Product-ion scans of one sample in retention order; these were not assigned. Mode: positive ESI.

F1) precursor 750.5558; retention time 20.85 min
- dominant [above 50% of base peak]: 184.073
- major [15-50%]: 185.076
- minor [4-15%]: 146.981, 186.078, 440.184
- trace [below 4%]: 125.000, 170.096, 193.944, 367.090, 464.865, 491.826, 594.960, 635.248

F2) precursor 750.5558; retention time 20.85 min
- dominant [above 50% of base peak]: 390.242, 392.284
- major [15-50%]: 184.007, 359.251, 361.245, 364.249, 626.518, 663.523, 732.557
- minor [4-15%]: 185.073, 363.279, 365.192, 387.296, 391.297, 393.263, 609.506, 611.503, 625.570, 627.551, 664.440, 733.526
- trace [below 4%]: 186.102, 292.281, 360.396, 362.269, 388.219, 607.490, 610.569, 652.706, 706.565, 707.584, 734.623

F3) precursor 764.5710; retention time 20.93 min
- dominant [above 50% of base peak]: 378.271, 404.280
- major [15-50%]: 387.300, 746.569
- minor [4-15%]: 361.312, 379.285, 623.625, 663.651
- trace [below 4%]: 184.102, 607.374

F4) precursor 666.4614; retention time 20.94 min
- dominant [above 50% of base peak]: 497.272, 498.275, 553.335, 554.338
- major [15-50%]: 496.270, 610.400
- minor [4-15%]: 440.203, 441.209, 442.212, 495.254, 552.332, 609.395
- trace [below 4%]: 327.054, 666.463

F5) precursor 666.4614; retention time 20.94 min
- dominant [above 50% of base peak]: 610.408
- major [15-50%]: 609.566
- minor [4-15%]: 553.338, 554.357
- trace [below 4%]: 608.538

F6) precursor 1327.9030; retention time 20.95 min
- dominant [above 50% of base peak]: 664.483, 665.416
- major [15-50%]: 495.268, 551.515, 552.289, 607.389, 608.409, 663.521
- minor [4-15%]: 328.075, 383.089, 439.302, 440.266, 496.420, 553.408, 609.568, 1210.880, 1284.880

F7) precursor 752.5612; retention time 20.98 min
- dominant [above 50% of base peak]: 390.307, 611.542
- major [15-50%]: 363.303, 734.627
- minor [4-15%]: 364.383, 391.350, 627.670, 733.721
- trace [below 4%]: 392.363, 628.607, 708.553, 709.615

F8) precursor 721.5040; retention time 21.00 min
- dominant [above 50% of base peak]: 184.036
- major [15-50%]: 185.135, 663.485, 675.597
- minor [4-15%]: 186.136, 419.413, 480.317, 538.675, 597.760, 664.552, 666.306, 703.708
- trace [below 4%]: 575.558

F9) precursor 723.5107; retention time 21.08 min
- dominant [above 50% of base peak]: 184.073
- major [15-50%]: 185.077
- minor [4-15%]: 186.078
- trace [below 4%]: 125.000, 495.233

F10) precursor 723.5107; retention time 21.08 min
- dominant [above 50% of base peak]: 184.023
- major [15-50%]: 185.004, 186.084, 625.518, 664.536, 705.424
- minor [4-15%]: 599.615, 603.663, 663.584, 706.553
- trace [below 4%]: 187.176, 484.444, 662.577

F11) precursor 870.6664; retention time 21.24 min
- dominant [above 50% of base peak]: 184.073
- minor [4-15%]: 112.861, 154.871, 200.106, 246.787, 294.993, 415.768, 803.724
- trace [below 4%]: 101.939, 221.119, 289.162, 341.838, 494.359, 558.929, 577.119, 784.418, 803.309

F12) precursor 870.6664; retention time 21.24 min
- dominant [above 50% of base peak]: 812.650
- minor [4-15%]: 811.670

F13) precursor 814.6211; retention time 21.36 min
- dominant [above 50% of base peak]: 184.066
- major [15-50%]: 185.051, 771.502, 814.623
- minor [4-15%]: 186.023, 367.291, 796.693
- trace [below 4%]: 691.560

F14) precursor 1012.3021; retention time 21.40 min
- dominant [above 50% of base peak]: 237.079, 281.051, 341.017, 355.070
- major [15-50%]: 149.045, 266.999, 285.010, 299.061, 359.029
- minor [4-15%]: 147.065, 207.032, 221.084, 223.063, 225.043, 371.099, 415.036, 429.088
- trace [below 4%]: 163.059, 207.069, 286.325, 311.099, 324.986, 326.967, 339.045, 344.978, 400.982, 915.173

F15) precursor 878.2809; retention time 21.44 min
- dominant [above 50% of base peak]: 829.295
- major [15-50%]: 237.079, 828.671
- minor [4-15%]: 607.178
- trace [below 4%]: 311.123, 533.142

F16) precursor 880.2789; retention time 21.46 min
- dominant [above 50% of base peak]: 237.079
- major [15-50%]: 238.080, 239.076
- minor [4-15%]: 163.060, 311.098
- trace [below 4%]: 207.068, 223.063, 313.095

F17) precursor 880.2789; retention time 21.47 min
- dominant [above 50% of base peak]: 831.171
- major [15-50%]: 237.067, 830.174
- minor [4-15%]: 238.072, 239.041, 609.130
- trace [below 4%]: 608.191

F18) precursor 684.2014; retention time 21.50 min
- dominant [above 50% of base peak]: 341.018, 355.070
- major [15-50%]: 149.045, 221.084, 225.043, 281.051, 359.029, 429.089
- minor [4-15%]: 147.066, 207.033, 223.064, 239.095, 266.999, 285.010, 299.062, 400.985, 475.004
- trace [below 4%]: 295.103, 324.986, 415.037, 418.996

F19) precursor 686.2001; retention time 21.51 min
- dominant [above 50% of base peak]: 221.084, 341.017, 342.018, 343.015, 355.070
- major [15-50%]: 147.066, 149.045, 207.032, 222.085, 223.079, 225.043, 281.051, 356.071, 357.067, 359.028, 360.029, 361.026, 429.088, 430.089, 431.087
- minor [4-15%]: 150.044, 226.043, 227.039, 239.095, 266.999, 268.000, 268.996, 282.051, 283.048, 285.009, 287.006, 299.061, 400.984, 401.985, 402.983, 477.001

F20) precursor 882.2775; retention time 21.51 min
- dominant [above 50% of base peak]: 237.079, 239.076
- major [15-50%]: 238.080
- minor [4-15%]: 163.060, 240.077, 311.098
- trace [below 4%]: 207.069, 223.063, 241.072, 312.099, 313.094

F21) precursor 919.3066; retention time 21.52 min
- dominant [above 50% of base peak]: 860.587, 861.730, 900.516
- major [15-50%]: 492.327, 616.386, 748.464, 816.608, 817.725, 834.634, 858.632, 859.505, 901.521
- minor [4-15%]: 307.089, 309.360, 493.410, 516.296, 520.482, 600.389, 617.426, 647.297, 680.546, 721.854, 749.463, 766.376, 779.562, 798.760, 824.528, 833.618, 836.632, 855.677, 868.577, 869.645, 877.698, 882.448, 883.498, 884.212

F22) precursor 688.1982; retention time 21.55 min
- dominant [above 50% of base peak]: 343.015
- major [15-50%]: 147.066, 149.045, 221.084, 222.085, 223.080, 225.043, 283.048, 341.017, 342.018, 344.015, 345.013, 355.069, 356.070, 357.067, 358.067, 359.058, 360.029, 361.026, 362.026, 363.024, 431.087
- minor [4-15%]: 149.062, 151.041, 207.033, 209.028, 227.039, 268.996, 281.051, 282.051, 285.010, 287.007, 402.983, 403.982, 432.086, 433.085

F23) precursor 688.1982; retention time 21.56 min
- dominant [above 50% of base peak]: 431.100, 432.113, 433.078
- major [15-50%]: 343.032, 357.090, 429.134, 430.125
- minor [4-15%]: 341.150, 342.216, 344.047, 345.088, 355.106, 356.103, 358.108, 359.081
- trace [below 4%]: 223.141, 283.158, 361.093, 447.177

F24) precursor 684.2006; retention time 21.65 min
- dominant [above 50% of base peak]: 341.018, 355.070
- major [15-50%]: 149.045, 221.084, 225.043, 281.051, 359.028, 400.984, 429.088
- minor [4-15%]: 147.066, 207.032, 223.064, 239.095, 266.999, 285.010, 299.061, 475.003
- trace [below 4%]: 295.103, 324.986, 415.036, 418.995, 489.054

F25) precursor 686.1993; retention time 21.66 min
- dominant [above 50% of base peak]: 221.084, 341.018, 342.018, 343.015, 357.068
- major [15-50%]: 147.065, 149.045, 207.032, 222.085, 223.079, 225.043, 281.051, 285.009, 355.070, 356.071, 359.028, 360.028, 361.026, 402.983, 429.088, 430.091, 431.087
- minor [4-15%]: 209.028, 226.043, 227.038, 239.095, 266.997, 267.999, 282.050, 283.049, 286.012, 287.008, 299.064, 400.986, 401.986, 477.000

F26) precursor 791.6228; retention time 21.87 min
- dominant [above 50% of base peak]: 184.073
- major [15-50%]: 185.077, 186.078
- trace [below 4%]: 125.000, 187.081

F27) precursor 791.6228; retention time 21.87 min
- dominant [above 50% of base peak]: 184.059
- major [15-50%]: 185.028, 186.022
- minor [4-15%]: 762.247
- trace [below 4%]: 186.990

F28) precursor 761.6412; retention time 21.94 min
- dominant [above 50% of base peak]: 184.045
- major [15-50%]: 184.976, 742.594
- minor [4-15%]: 743.566

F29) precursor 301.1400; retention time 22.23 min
- dominant [above 50% of base peak]: 245.192, 283.270, 284.214
- major [15-50%]: 171.097, 255.211
- minor [4-15%]: 62.969, 132.935, 162.967, 173.143, 186.094, 189.163, 205.148, 215.220, 219.274, 225.809, 240.289, 253.996, 256.323, 265.035
- trace [below 4%]: 109.120, 233.276

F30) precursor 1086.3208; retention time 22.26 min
- dominant [above 50% of base peak]: 267.086, 355.053, 370.934, 812.570, 1025.252, 1038.150, 1042.813, 1051.568, 1068.702
- major [15-50%]: 269.042, 339.020, 342.141, 356.018, 430.192, 446.268, 488.542, 590.333, 607.673, 746.607, 749.491, 780.691, 899.530, 1019.789, 1037.112

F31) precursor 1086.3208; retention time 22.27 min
- dominant [above 50% of base peak]: 429.175, 503.152, 555.357, 799.350, 802.603, 1001.475, 1025.817, 1037.305
- major [15-50%]: 250.856, 280.760, 355.052, 445.150, 488.416, 609.132, 652.600, 666.671, 667.487, 777.421, 808.618, 876.842, 879.689, 881.537, 889.554, 903.422, 924.028, 945.575, 956.398, 999.197, 1023.792, 1034.832, 1036.360, 1050.688, 1051.392, 1053.123, 1077.121, 1081.044

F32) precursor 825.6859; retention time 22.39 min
- dominant [above 50% of base peak]: 184.017
- major [15-50%]: 765.575, 766.547
- minor [4-15%]: 185.010, 807.631
- trace [below 4%]: 642.536, 795.873

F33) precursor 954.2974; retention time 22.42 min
- dominant [above 50% of base peak]: 237.079
- major [15-50%]: 238.080, 239.076
- minor [4-15%]: 163.060, 207.069, 311.098
- trace [below 4%]: 223.064, 312.099

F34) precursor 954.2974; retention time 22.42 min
- dominant [above 50% of base peak]: 905.162
- major [15-50%]: 237.041, 904.265
- minor [4-15%]: 238.043, 683.134, 903.323
- trace [below 4%]: 239.014, 311.029, 609.199, 681.144, 682.218

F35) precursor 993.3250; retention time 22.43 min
- dominant [above 50% of base peak]: 905.115
- major [15-50%]: 817.084, 822.566, 831.163
- minor [4-15%]: 221.084, 341.341, 353.071, 546.521, 594.919, 608.995, 697.032, 757.244, 813.736, 869.015, 872.581, 912.089, 929.539, 932.734, 933.591, 951.788, 957.646, 975.054, 975.985, 976.784
- trace [below 4%]: 294.067, 383.401, 668.041, 754.551, 795.899, 819.770, 826.679, 839.809, 865.620, 907.793, 934.609, 964.267

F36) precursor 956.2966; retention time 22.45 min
- dominant [above 50% of base peak]: 237.079
- major [15-50%]: 238.080, 239.076
- minor [4-15%]: 163.060, 207.068, 240.077
- trace [below 4%]: 223.064, 281.053, 311.098, 312.098, 313.096

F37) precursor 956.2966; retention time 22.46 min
- dominant [above 50% of base peak]: 907.198
- major [15-50%]: 906.137
- minor [4-15%]: 237.056, 238.022, 239.119
- trace [below 4%]: 683.151, 684.193, 685.232

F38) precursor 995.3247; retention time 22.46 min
- dominant [above 50% of base peak]: 907.119
- minor [4-15%]: 372.289, 587.470, 609.041, 683.161, 685.222, 699.110, 743.170, 776.534, 812.676, 819.115, 833.101, 881.467, 906.052, 935.805, 958.554, 977.748
- trace [below 4%]: 369.258, 401.266, 547.977, 564.983, 616.694, 624.442, 631.369, 730.937, 738.395, 744.036, 757.132, 759.198, 773.304, 774.462, 845.809, 862.858, 903.880, 916.464, 976.896

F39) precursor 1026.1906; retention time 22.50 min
- dominant [above 50% of base peak]: 149.045, 221.084, 728.922
- major [15-50%]: 147.065, 281.051, 341.017, 400.984, 460.951, 534.969, 594.936, 608.989, 654.903, 668.955, 742.974
- minor [4-15%]: 207.032, 225.043, 239.095, 266.999, 285.009, 299.061, 326.966, 344.976, 355.070, 359.028, 415.036, 418.994, 475.003, 816.992
- trace [below 4%]: 167.055, 640.852, 712.889, 726.944

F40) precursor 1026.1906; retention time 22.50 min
- dominant [above 50% of base peak]: 993.089
- major [15-50%]: 905.131
- minor [4-15%]: 817.025, 831.073, 1009.101
- trace [below 4%]: 904.500, 993.732

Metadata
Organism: Homo sapiens
Material: plasma
Method: LC-MS positive mode, Orbitrap Velos, CSH column
Extract: modified Folch chloroform/methanol
Dataset: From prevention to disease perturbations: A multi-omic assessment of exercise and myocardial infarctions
